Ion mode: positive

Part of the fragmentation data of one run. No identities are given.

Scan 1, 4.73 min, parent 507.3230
382.2383 (48), 383.2470 (999), 384.2509 (314), 385.2538 (44), 507.3222 (161)

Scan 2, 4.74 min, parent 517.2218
86.0956 (46), 142.9393 (999), 144.9391 (49), 146.9822 (524), 161.1321 (31), 163.1492 (62), 165.0908 (82), 184.0733 (38), 215.1818 (76), 255.2144 (67), 257.2475 (35), 283.2457 (47), 313.2755 (468), 314.2786 (84), 383.3320 (138), 384.3338 (34), 401.3421 (115), 402.3491 (51), 459.2472 (317), 460.2567 (66), 515.3353 (135), 517.2211 (56)

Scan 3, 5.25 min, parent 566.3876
165.0911 (999), 166.0943 (113), 205.1227 (62), 427.3577 (126), 428.3607 (44)

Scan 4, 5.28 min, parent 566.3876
151.0753 (32), 165.0913 (999), 166.0947 (121), 205.1242 (43), 427.3561 (125), 428.3626 (55)

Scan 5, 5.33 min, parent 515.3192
120.9672 (60), 161.1375 (28), 165.0890 (38), 195.0057 (37), 219.0629 (28), 353.3077 (86), 383.3323 (30), 393.2968 (45), 455.2539 (149), 456.2670 (33), 463.2888 (68), 473.2631 (416), 474.2651 (95), 475.2742 (29), 515.3187 (999)

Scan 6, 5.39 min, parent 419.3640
101.0607 (28), 146.9846 (21), 319.3101 (292), 320.3152 (52), 419.3629 (999)

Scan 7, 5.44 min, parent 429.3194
115.0366 (111), 151.0762 (114), 165.0937 (25), 205.1209 (24), 311.2991 (21), 337.2670 (24), 429.3195 (999)

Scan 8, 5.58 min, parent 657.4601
167.0366 (69), 170.9970 (85), 185.0119 (142), 187.0044 (69), 189.0037 (89), 203.0188 (65), 213.0415 (75), 215.0587 (118), 241.0740 (92), 271.0838 (251), 285.0962 (79), 289.0966 (86), 299.1174 (139), 301.1106 (142), 335.1664 (139), 336.1785 (125), 337.1842 (869), 338.1853 (233), 339.1837 (368), 340.1861 (101), 341.1769 (102), 353.1935 (69), 355.1938 (999), 356.1967 (156), 357.1940 (185), 373.1910 (144), 655.4578 (103), 657.4520 (94)

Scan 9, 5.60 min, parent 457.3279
109.0997 (41), 115.0346 (86), 165.0911 (244), 166.0922 (41), 177.0919 (42), 203.1037 (41), 285.2457 (130), 286.2454 (38), 321.2763 (59), 455.3337 (999), 455.4348 (37), 457.3298 (281)

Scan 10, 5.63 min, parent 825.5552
205.1247 (12), 455.3284 (20), 463.2173 (22), 484.3522 (22), 805.4694 (12), 823.4940 (22), 825.5544 (999)

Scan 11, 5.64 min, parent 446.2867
137.0960 (84), 151.0763 (225), 165.0906 (999), 166.0934 (82), 177.0909 (57), 191.1056 (94), 205.1230 (67), 443.3393 (137), 444.3414 (66), 446.2834 (199)

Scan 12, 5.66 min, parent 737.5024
133.0844 (13), 455.3386 (50), 456.3324 (14), 735.4338 (19), 737.5032 (999)

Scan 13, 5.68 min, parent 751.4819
693.4740 (16), 694.4797 (8), 751.4812 (999)

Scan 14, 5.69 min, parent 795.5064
729.4380 (51), 792.4515 (18), 795.5068 (999)

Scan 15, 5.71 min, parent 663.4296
137.0609 (7), 151.0759 (15), 203.1081 (11), 327.1591 (11), 339.1216 (20), 340.1306 (114), 341.1344 (20), 605.4245 (37), 606.4257 (11), 622.0197 (6), 663.4283 (999)

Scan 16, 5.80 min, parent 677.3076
159.0411 (370), 160.0457 (34), 213.0883 (146), 236.9501 (41), 321.1494 (40), 349.1426 (546), 350.1449 (158), 351.1562 (999), 352.1575 (348), 353.1619 (31), 367.1526 (52), 675.2876 (38), 677.3087 (652)

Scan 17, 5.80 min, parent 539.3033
111.1156 (38), 122.0723 (42), 135.1148 (36), 137.1311 (37), 142.9384 (77), 149.0958 (40), 165.0910 (999), 166.0949 (68), 205.1230 (57), 213.1251 (107), 245.0475 (643), 246.0522 (64), 285.0766 (36), 423.3285 (34), 537.2429 (33)

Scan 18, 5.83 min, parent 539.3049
105.0696 (36), 137.0939 (52), 142.9372 (79), 149.0980 (58), 149.1301 (43), 165.0911 (999), 166.0934 (76), 184.0698 (37), 213.1249 (160), 245.0493 (607), 246.0536 (104), 441.3387 (34)

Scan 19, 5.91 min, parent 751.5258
328.1516 (59), 471.3442 (73), 590.4205 (999), 591.4236 (389), 592.4330 (223), 593.4343 (56), 608.4322 (317), 609.4304 (180), 610.4390 (89), 611.4525 (35), 626.4352 (51), 715.5032 (130), 716.5102 (45), 751.5198 (203)

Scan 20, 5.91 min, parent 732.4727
219.1754 (116), 220.1720 (32), 513.2974 (120), 514.3081 (195), 515.3053 (70), 590.4139 (25), 592.4392 (33), 696.2636 (26), 729.4360 (42), 732.4723 (999)

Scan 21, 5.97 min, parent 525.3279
123.1183 (77), 165.0911 (999), 166.0935 (131), 184.0724 (63), 245.0479 (704), 246.0540 (50), 247.0430 (58), 353.3007 (47), 523.2815 (48)

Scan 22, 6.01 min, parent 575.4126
164.9190 (17), 213.1237 (19), 215.1260 (16), 413.3730 (20), 572.0386 (16), 573.3269 (16), 575.4136 (999)

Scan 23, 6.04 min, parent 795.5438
393.2404 (34), 795.5458 (999)

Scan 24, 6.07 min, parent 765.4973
699.4233 (12), 707.4876 (18), 762.4578 (13), 763.4509 (22), 765.4982 (999)

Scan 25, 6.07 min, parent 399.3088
98.9624 (24), 115.9626 (111), 116.9699 (18), 117.9601 (45), 119.9554 (20), 126.9601 (23), 131.9758 (20), 133.9715 (27), 201.0022 (16), 311.2965 (39), 355.9547 (21), 373.9657 (33), 395.9644 (17), 399.3085 (999)

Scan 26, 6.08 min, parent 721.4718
317.1760 (5), 417.1114 (9), 663.4637 (15), 664.4722 (6), 721.4719 (999)

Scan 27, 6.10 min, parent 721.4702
255.2081 (18), 378.2941 (20), 417.1021 (59), 643.3931 (26), 661.4246 (23), 663.4702 (35), 684.3257 (17), 702.3538 (19), 719.3795 (32), 719.5574 (16), 721.4697 (999)

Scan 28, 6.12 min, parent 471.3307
115.0371 (131), 125.0223 (19), 157.0465 (190), 173.1288 (19), 205.1229 (15), 213.0932 (22), 251.0464 (24), 321.2784 (70), 337.2698 (18), 341.1789 (28), 359.1905 (55), 360.1935 (27), 363.1700 (19), 377.1971 (46), 379.2794 (25), 387.1792 (28), 395.2108 (36), 405.1943 (22), 406.1989 (26), 468.3141 (17), 468.3513 (21), 469.2445 (16), 469.3507 (308), 469.4508 (25), 471.3302 (999)

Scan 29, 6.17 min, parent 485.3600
98.9840 (72), 105.0373 (32), 137.1339 (39), 155.0083 (31), 311.2597 (214), 312.2591 (40), 321.2772 (143), 322.2760 (35), 482.3958 (48), 483.3444 (43), 485.3602 (999)

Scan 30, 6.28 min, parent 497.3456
93.0734 (15), 115.0364 (71), 157.0467 (231), 158.0494 (22), 285.2419 (15), 309.1412 (15), 313.2838 (15), 330.1171 (12), 347.1643 (13), 363.2840 (20), 405.2990 (49), 495.3046 (18), 497.3446 (999)

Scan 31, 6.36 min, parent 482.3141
71.0502 (52), 109.1000 (72), 162.1130 (63), 179.0705 (68), 198.9732 (131), 237.1079 (48), 393.1828 (73), 479.3649 (47), 482.3140 (999)

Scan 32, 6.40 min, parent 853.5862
142.9392 (62), 307.2613 (12), 353.2678 (11), 367.1971 (15), 369.3520 (18), 373.2140 (15), 521.2689 (16), 851.9043 (12), 853.5858 (999)

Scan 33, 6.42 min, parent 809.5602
80.9474 (9), 184.0746 (12), 308.2987 (9), 552.5359 (40), 553.5374 (19), 809.5583 (999)

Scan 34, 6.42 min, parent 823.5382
133.0860 (20), 161.1313 (17), 369.3570 (19), 757.4666 (18), 820.5157 (28), 821.4927 (21), 821.9981 (22), 823.5374 (999)

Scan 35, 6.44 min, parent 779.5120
133.0861 (11), 184.0717 (13), 367.3401 (10), 721.5083 (17), 777.4861 (9), 779.5111 (999)

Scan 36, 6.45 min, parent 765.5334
369.3459 (11), 437.2248 (14), 762.4666 (32), 763.4620 (26), 765.5320 (999)

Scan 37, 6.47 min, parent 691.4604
633.4575 (38), 634.4561 (13), 691.4607 (999)

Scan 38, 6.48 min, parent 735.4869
304.2649 (23), 343.1957 (38), 349.2108 (23), 379.2809 (24), 678.4983 (22), 732.4679 (22), 733.4665 (18), 735.4863 (999)

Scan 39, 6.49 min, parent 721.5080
219.1731 (174), 349.2125 (31), 499.2787 (88), 500.2921 (200), 501.2982 (78), 662.3937 (32), 718.4578 (999), 719.4597 (651), 721.5057 (305)

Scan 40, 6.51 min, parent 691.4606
97.1012 (60), 689.4254 (102), 689.4674 (109), 691.4589 (999)

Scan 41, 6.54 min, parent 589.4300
138.0528 (59), 142.9391 (248), 151.0758 (42), 154.9345 (41), 235.0992 (36), 299.1394 (32), 325.2102 (31), 465.2224 (31), 489.3647 (318), 490.3782 (59), 558.0128 (66), 575.5245 (75), 586.0519 (51), 586.4209 (999), 587.4211 (721), 587.5457 (106), 589.4283 (824)

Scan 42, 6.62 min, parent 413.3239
151.0768 (26), 181.0275 (28), 191.1061 (26), 251.1274 (20), 310.3202 (22), 369.2119 (170), 370.2117 (28), 413.3231 (999)

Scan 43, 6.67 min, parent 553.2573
142.9387 (409), 160.9494 (16), 325.2203 (15), 419.1863 (50), 461.2117 (24), 473.3464 (43), 474.3630 (20), 536.3351 (16), 550.6285 (241), 551.6349 (63), 553.2560 (999)

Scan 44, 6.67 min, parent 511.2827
95.0852 (52), 109.1044 (52), 119.0881 (58), 142.9383 (999), 144.9321 (58), 155.0100 (54), 160.9483 (43), 175.1494 (51), 197.0808 (173), 198.0829 (46), 206.0583 (37), 237.1150 (39), 283.2628 (72), 337.2731 (446), 338.2795 (95), 429.3187 (50), 509.4466 (148)

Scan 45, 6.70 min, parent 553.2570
142.9386 (999), 160.9491 (47), 461.2041 (43), 473.3397 (114), 474.3500 (55), 475.3434 (38), 511.2789 (37), 550.6301 (411), 551.3512 (44), 551.6298 (189), 553.2567 (334)

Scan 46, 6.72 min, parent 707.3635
142.9362 (45), 164.9204 (45), 184.0736 (886), 185.0782 (75), 304.8427 (41), 534.5283 (87), 537.5384 (41), 705.4721 (146), 705.5878 (56), 707.3628 (999)

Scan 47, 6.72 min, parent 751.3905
164.9221 (56), 177.0344 (157), 195.0474 (45), 306.0768 (52), 631.4265 (45), 748.5444 (45), 749.5152 (110), 749.6068 (40), 751.3856 (999)

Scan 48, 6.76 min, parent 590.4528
70.0668 (37), 116.0705 (130), 136.9215 (63), 142.9394 (202), 213.1241 (999), 214.1272 (163), 343.1637 (34), 473.2263 (33), 507.2792 (33), 511.2763 (33), 587.5475 (36), 588.0317 (106), 588.3661 (142), 588.4151 (47), 588.7044 (57)

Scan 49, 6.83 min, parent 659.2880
149.1360 (10), 195.9212 (19), 213.9306 (29), 217.2027 (12), 231.9390 (11), 351.2245 (45), 391.1611 (16), 583.2322 (13), 656.4010 (13), 657.4410 (22), 659.2881 (999)

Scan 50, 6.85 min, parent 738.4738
164.9193 (32), 166.0831 (23), 177.1122 (24), 306.2827 (19), 592.4388 (37), 610.4467 (69), 611.4492 (46), 735.5229 (551), 736.5272 (281), 738.4738 (999)

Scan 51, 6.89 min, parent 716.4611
142.9394 (40), 164.9210 (29), 177.1082 (23), 308.2899 (25), 713.4597 (19), 716.4601 (999)
